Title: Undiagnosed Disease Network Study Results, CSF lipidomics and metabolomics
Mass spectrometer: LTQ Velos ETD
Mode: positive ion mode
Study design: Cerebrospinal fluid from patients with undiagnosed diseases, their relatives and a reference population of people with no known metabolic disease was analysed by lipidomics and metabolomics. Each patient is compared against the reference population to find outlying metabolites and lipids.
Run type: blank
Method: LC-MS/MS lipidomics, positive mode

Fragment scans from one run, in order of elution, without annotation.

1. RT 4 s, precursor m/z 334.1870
peak_mz | Int.
----- | -----
317.114 | 100
316.096 | 25
299.112 | 19
293.127 | 6
281.131 | 8
277.145 | 6
275.056 | 8
274.138 | 9
271.111 | 5
257.197 | 13
249.067 | 7
204.182 | 9
173.123 | 13
171.048 | 34
169.082 | 34
167.150 | 23
165.096 | 9
157.092 | 17
155.167 | 16
149.005 | 34
141.122 | 10
139.050 | 11
137.095 | 8
131.039 | 12
127.130 | 8
125.069 | 8
123.018 | 18
115.052 | 30
113.096 | 25
110.961 | 17
109.029 | 19
101.025 | 44
99.122 | 21
97.010 | 36
95.098 | 9
85.120 | 6

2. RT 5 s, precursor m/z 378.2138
peak_mz | Int.
----- | -----
366.321 | 42
360.201 | 63
360.183 | 62
360.115 | 52
354.927 | 68
341.335 | 37
314.324 | 42
287.206 | 38
115.077 | 52
113.060 | 63
112.919 | 36
99.044 | 100
97.065 | 77

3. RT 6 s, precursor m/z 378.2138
peak_mz | Int.
----- | -----
369.680 | 9
361.173 | 71
360.132 | 100
350.081 | 12
343.212 | 20
342.275 | 16
341.101 | 8
334.147 | 12
321.025 | 10
320.094 | 11
319.243 | 13
318.311 | 9
315.150 | 12
314.095 | 10
301.275 | 14
292.994 | 12
291.144 | 9
248.129 | 11
239.235 | 8
213.040 | 9
207.087 | 8
171.175 | 16
159.104 | 8
157.107 | 12
143.146 | 8
142.174 | 6
141.127 | 10
137.129 | 12
123.984 | 9
123.072 | 11
115.005 | 30
113.088 | 15
110.920 | 22
101.118 | 15
99.056 | 29
97.047 | 9

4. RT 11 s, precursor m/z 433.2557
peak_mz | Int.
----- | -----
416.277 | 100
415.243 | 88
399.306 | 5
398.170 | 18
397.347 | 10
395.193 | 5
392.985 | 5
389.212 | 17
387.156 | 17
379.091 | 5
375.256 | 31
374.034 | 8
373.158 | 32
371.005 | 14
359.159 | 8
350.935 | 6
346.253 | 5
345.149 | 22
343.066 | 5
335.149 | 6
331.211 | 6
323.003 | 30
320.936 | 33
319.160 | 11
313.037 | 21
307.271 | 7
293.130 | 9
289.142 | 12
285.112 | 9
275.166 | 25
223.197 | 6
210.850 | 6
209.005 | 11
149.109 | 5
127.097 | 5
99.120 | 11

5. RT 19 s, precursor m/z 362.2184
peak_mz | Int.
----- | -----
345.154 | 100
344.167 | 15
327.188 | 15
303.001 | 7
302.024 | 7
299.149 | 4
285.170 | 9
277.144 | 5
275.236 | 5
232.268 | 4
201.148 | 4
157.026 | 9
139.023 | 4
123.097 | 7
113.053 | 9
111.078 | 9
99.024 | 15

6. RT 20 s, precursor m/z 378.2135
peak_mz | Int.
----- | -----
360.203 | 35
253.210 | 28
242.011 | 28
209.226 | 33
189.071 | 32
152.813 | 30
141.092 | 41
126.121 | 25
101.060 | 27
99.044 | 100
97.065 | 59
94.939 | 32

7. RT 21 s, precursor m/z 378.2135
peak_mz | Int.
----- | -----
361.175 | 100
360.226 | 88
348.919 | 7
343.249 | 42
342.070 | 12
336.306 | 8
334.209 | 14
332.959 | 6
330.195 | 11
321.129 | 10
320.299 | 33
318.146 | 20
292.940 | 9
290.219 | 15
287.272 | 6
278.873 | 8
266.219 | 9
249.148 | 6
248.222 | 18
243.224 | 6
209.229 | 8
197.104 | 8
179.163 | 9
157.125 | 21
155.072 | 18
145.151 | 9
141.148 | 13
139.166 | 11
136.076 | 6
123.116 | 16
115.074 | 19
113.139 | 35
111.095 | 13
101.096 | 12
97.134 | 29
95.109 | 14

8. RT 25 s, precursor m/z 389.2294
peak_mz | Int.
----- | -----
372.218 | 100
371.247 | 86
361.139 | 6
359.142 | 8
354.242 | 11
353.181 | 19
351.692 | 6
347.688 | 4
345.244 | 11
344.201 | 5
343.174 | 5
331.321 | 8
330.651 | 14
329.296 | 26
327.017 | 6
323.246 | 4
314.225 | 5
303.920 | 9
303.003 | 4
301.054 | 12
291.155 | 14
288.846 | 7
285.139 | 5
278.961 | 5
271.069 | 5
269.088 | 5
229.183 | 8
201.118 | 5

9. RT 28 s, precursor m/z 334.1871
peak_mz | Int.
----- | -----
317.125 | 100
316.259 | 34
299.171 | 16
290.173 | 4
277.160 | 5
276.268 | 5
275.213 | 4
274.146 | 10
267.163 | 6
257.124 | 8
215.101 | 5
204.251 | 10
193.194 | 6
187.153 | 7
173.149 | 4
171.067 | 34
169.200 | 34
167.189 | 15
165.142 | 4
157.141 | 13
155.146 | 8
153.156 | 7
149.021 | 20
143.150 | 6
141.105 | 11
139.087 | 5
131.116 | 11
123.101 | 15
115.049 | 25
113.048 | 23
111.037 | 13
99.106 | 20
97.130 | 33
95.042 | 6

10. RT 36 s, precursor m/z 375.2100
peak_mz | Int.
----- | -----
366.965 | 10
359.245 | 9
358.275 | 65
357.154 | 100
347.282 | 10
343.378 | 6
341.177 | 9
340.180 | 13
339.121 | 9
331.146 | 24
330.338 | 10
329.208 | 29
319.192 | 31
317.098 | 19
316.027 | 6
315.184 | 31
303.073 | 15
301.182 | 6
299.200 | 9
291.022 | 9
287.100 | 15
285.263 | 5
277.152 | 5
271.221 | 5
270.116 | 8
259.141 | 15
255.114 | 16
253.101 | 5
247.118 | 11
227.150 | 5
221.239 | 5
193.028 | 7
191.118 | 6
188.243 | 5
149.044 | 7
123.003 | 7

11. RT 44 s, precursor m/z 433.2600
peak_mz | Int.
----- | -----
416.253 | 100
415.201 | 76
401.220 | 8
398.262 | 12
397.277 | 18
391.033 | 15
389.142 | 31
387.412 | 15
379.305 | 7
375.163 | 25
373.191 | 44
370.346 | 8
369.168 | 11
361.167 | 9
359.331 | 30
356.406 | 8
345.170 | 27
333.165 | 10
331.187 | 7
323.055 | 41
320.900 | 26
319.338 | 13
317.073 | 7
313.156 | 14
303.283 | 9
289.236 | 17
275.158 | 17
273.104 | 9
271.067 | 8
213.082 | 10
211.042 | 11
157.088 | 7
141.102 | 21
139.033 | 8
123.166 | 10
109.113 | 10

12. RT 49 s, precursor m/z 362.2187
peak_mz | Int.
----- | -----
345.184 | 100
344.216 | 10
327.131 | 14
311.179 | 5
303.164 | 7
302.306 | 4
285.185 | 4
277.049 | 5
157.103 | 6
122.968 | 5
115.118 | 5
113.124 | 9
111.116 | 6
99.114 | 12
97.107 | 8

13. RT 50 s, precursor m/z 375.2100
peak_mz | Int.
----- | -----
359.019 | 9
358.161 | 67
357.142 | 100
347.029 | 8
339.321 | 18
331.182 | 27
329.195 | 26
319.214 | 37
317.162 | 25
316.013 | 9
315.196 | 35
313.154 | 19
312.175 | 9
311.213 | 12
301.159 | 13
298.110 | 11
290.967 | 21
287.191 | 16
277.021 | 7
270.278 | 8
269.185 | 8
264.873 | 7
261.124 | 14
257.243 | 9
255.217 | 10
247.140 | 7
245.183 | 12
243.148 | 12
233.092 | 7
231.258 | 8
229.090 | 9
221.145 | 8
191.067 | 7
177.091 | 8
169.105 | 8
147.053 | 7

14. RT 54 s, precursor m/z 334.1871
peak_mz | Int.
----- | -----
334.183 | 22
317.134 | 100
316.108 | 28
299.124 | 23
290.202 | 7
289.092 | 6
275.160 | 8
274.333 | 8
271.085 | 9
257.078 | 8
239.185 | 5
185.086 | 5
183.152 | 5
181.040 | 5
177.176 | 5
171.106 | 43
169.108 | 29
167.064 | 32
157.075 | 12
155.166 | 11
153.164 | 5
149.030 | 23
139.103 | 9
137.129 | 6
131.093 | 8
127.025 | 5
125.100 | 7
123.140 | 17
115.061 | 20
113.137 | 23
111.120 | 14
109.032 | 23
101.034 | 46
99.107 | 13
97.048 | 38
95.123 | 7

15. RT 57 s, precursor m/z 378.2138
peak_mz | Int.
----- | -----
360.252 | 32
360.189 | 34
360.114 | 43
199.838 | 29
161.173 | 36
148.102 | 35
141.091 | 32
123.081 | 43
115.076 | 43
99.044 | 68
97.065 | 100

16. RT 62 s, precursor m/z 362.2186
peak_mz | Int.
----- | -----
345.087 | 100
344.072 | 27
327.056 | 17
319.081 | 6
317.138 | 10
305.101 | 4
302.947 | 9
302.219 | 8
301.149 | 5
299.111 | 9
285.215 | 7
281.200 | 4
275.233 | 7
181.151 | 5
157.130 | 10
123.065 | 8
115.110 | 6
113.064 | 12
101.123 | 4
99.043 | 12
96.997 | 11

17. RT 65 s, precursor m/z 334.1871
peak_mz | Int.
----- | -----
317.151 | 100
316.184 | 29
299.135 | 21
289.264 | 5
274.296 | 11
271.181 | 16
267.234 | 8
257.259 | 11
243.091 | 5
225.121 | 5
221.163 | 4
204.179 | 5
189.115 | 4
187.200 | 6
173.155 | 5
171.181 | 49
169.140 | 34
167.054 | 24
159.152 | 6
157.158 | 17
155.153 | 12
149.081 | 27
141.080 | 18
139.181 | 6
137.167 | 7
131.039 | 6
125.092 | 7
123.141 | 20
115.079 | 18
113.102 | 21
111.147 | 17
109.059 | 22
101.136 | 34
99.094 | 16
97.058 | 36
95.069 | 5

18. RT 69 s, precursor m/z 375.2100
peak_mz | Int.
----- | -----
375.213 | 97
366.371 | 5
358.171 | 52
357.177 | 100
347.205 | 8
343.218 | 5
340.148 | 18
339.190 | 13
333.343 | 9
331.111 | 25
329.233 | 17
319.186 | 19
316.971 | 6
316.018 | 5
314.934 | 40
312.106 | 5
303.269 | 8
301.113 | 10
299.188 | 7
298.177 | 7
289.121 | 8
286.969 | 10
279.341 | 4
273.185 | 5
271.121 | 13
263.145 | 7
257.125 | 7
255.092 | 13
233.128 | 9
229.094 | 6
225.052 | 5
197.147 | 10
163.060 | 5
155.084 | 4
101.044 | 5

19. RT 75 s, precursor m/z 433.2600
peak_mz | Int.
----- | -----
416.224 | 81
415.165 | 100
406.841 | 5
398.136 | 9
397.268 | 13
392.324 | 6
389.216 | 26
387.211 | 8
382.328 | 5
375.091 | 22
373.110 | 30
359.176 | 8
347.953 | 7
345.141 | 14
333.092 | 6
322.915 | 23
321.029 | 40
319.181 | 9
313.156 | 15
307.145 | 6
303.300 | 6
301.132 | 8
293.148 | 9
289.166 | 7
275.199 | 6
269.126 | 5
249.116 | 5
243.099 | 5
242.191 | 5
235.130 | 6
211.115 | 8
208.999 | 11
197.029 | 5
169.087 | 5
141.171 | 12
127.155 | 4

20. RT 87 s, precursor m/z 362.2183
peak_mz | Int.
----- | -----
345.116 | 100
344.104 | 17
327.222 | 13
317.292 | 6
303.056 | 5
302.209 | 8
299.173 | 6
287.101 | 5
285.233 | 7
277.088 | 4
232.186 | 6
187.109 | 4
157.063 | 12
141.127 | 4
113.053 | 10
111.058 | 5
101.097 | 5
99.052 | 10
97.028 | 10

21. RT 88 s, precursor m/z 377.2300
peak_mz | Int.
----- | -----
360.185 | 29
359.243 | 100
349.254 | 9
342.104 | 7
341.247 | 13
335.207 | 5
333.304 | 19
331.139 | 7
323.326 | 5
318.991 | 20
317.051 | 34
315.312 | 5
303.226 | 11
301.126 | 7
298.858 | 7
289.120 | 17
275.102 | 7
183.125 | 5
123.040 | 6

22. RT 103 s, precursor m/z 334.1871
peak_mz | Int.
----- | -----
317.128 | 100
316.030 | 32
299.138 | 22
277.100 | 7
274.148 | 11
271.083 | 7
267.181 | 8
257.115 | 18
247.120 | 6
229.113 | 10
225.061 | 5
207.063 | 5
204.104 | 11
183.171 | 7
173.087 | 11
171.043 | 35
169.134 | 28
167.128 | 20
165.128 | 6
157.180 | 19
155.107 | 12
149.080 | 23
141.110 | 16
139.109 | 10
131.064 | 12
127.034 | 6
124.989 | 6
123.063 | 21
115.088 | 32
113.151 | 34
111.062 | 20
109.061 | 23
101.101 | 45
98.943 | 23
97.070 | 47
93.124 | 6

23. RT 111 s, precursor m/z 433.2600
peak_mz | Int.
----- | -----
416.202 | 66
415.189 | 100
401.396 | 7
398.244 | 14
397.286 | 6
391.208 | 5
388.997 | 9
388.171 | 6
376.112 | 6
375.221 | 16
373.100 | 38
369.959 | 6
361.414 | 5
359.314 | 7
346.169 | 5
345.287 | 18
335.262 | 9
322.931 | 19
320.967 | 36
318.955 | 5
313.234 | 6
307.098 | 5
303.281 | 6
293.221 | 6
289.250 | 11
275.107 | 19
270.942 | 5
211.084 | 6
209.088 | 4
127.133 | 8
123.119 | 5

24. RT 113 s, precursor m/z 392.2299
peak_mz | Int.
----- | -----
377.117 | 7
375.149 | 100
374.122 | 56
369.267 | 7
357.199 | 43
356.350 | 21
351.230 | 27
349.054 | 7
347.424 | 9
335.180 | 6
334.179 | 15
333.059 | 15
332.013 | 22
330.247 | 11
329.225 | 15
308.084 | 7
305.271 | 11
280.122 | 22
279.241 | 18
261.934 | 7
260.187 | 6
211.152 | 7
169.150 | 8
167.120 | 16
157.154 | 8
153.023 | 6
150.089 | 9
149.076 | 19
141.142 | 7
125.060 | 7
122.993 | 8
115.088 | 11
113.118 | 19
101.105 | 11
99.070 | 15
97.126 | 14

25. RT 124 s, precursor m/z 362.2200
peak_mz | Int.
----- | -----
345.142 | 100
344.007 | 18
326.981 | 19
304.355 | 4
302.232 | 5
299.183 | 7
289.996 | 4
285.180 | 6
271.878 | 13
183.110 | 5
157.091 | 12
153.034 | 5
123.004 | 7
113.020 | 7
111.151 | 6
101.063 | 6
99.078 | 14
97.086 | 11

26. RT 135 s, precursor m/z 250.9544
peak_mz | Int.
----- | -----
233.133 | 100
223.122 | 5
215.245 | 13
209.075 | 30
207.209 | 6
205.149 | 16
195.243 | 5
193.145 | 13
191.248 | 14
167.094 | 6
163.132 | 6
153.161 | 4
137.139 | 5
125.013 | 7
123.151 | 28
121.119 | 5
109.095 | 7

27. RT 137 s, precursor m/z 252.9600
peak_mz | Int.
----- | -----
235.158 | 100
234.251 | 4
225.177 | 15
217.121 | 17
211.161 | 11
207.047 | 11
195.180 | 10
193.122 | 16
191.228 | 4
189.116 | 5
179.163 | 5
175.172 | 5
153.127 | 6

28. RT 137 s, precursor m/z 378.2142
peak_mz | Int.
----- | -----
360.276 | 40
360.229 | 45
360.186 | 35
360.111 | 53
277.198 | 25
270.255 | 28
240.759 | 28
152.072 | 31
141.091 | 43
125.063 | 24
123.082 | 56
115.075 | 65
113.059 | 70
101.060 | 48
99.044 | 100
97.065 | 52
93.981 | 23

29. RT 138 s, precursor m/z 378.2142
peak_mz | Int.
----- | -----
361.212 | 59
360.192 | 100
350.134 | 7
343.162 | 19
342.269 | 4
334.221 | 5
333.280 | 9
332.357 | 6
320.197 | 8
315.168 | 15
248.156 | 5
243.151 | 4
182.988 | 4
171.065 | 4
157.167 | 19
141.155 | 10
113.054 | 15
111.139 | 7
101.088 | 9
97.118 | 19

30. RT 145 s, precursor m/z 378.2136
peak_mz | Int.
----- | -----
360.193 | 41
360.143 | 37
337.342 | 28
335.732 | 30
276.913 | 30
260.855 | 30
246.268 | 30
239.019 | 27
161.163 | 30
141.092 | 72
140.121 | 27
123.081 | 56
115.000 | 29
113.060 | 59
111.081 | 42
101.060 | 57
99.044 | 100
97.065 | 61
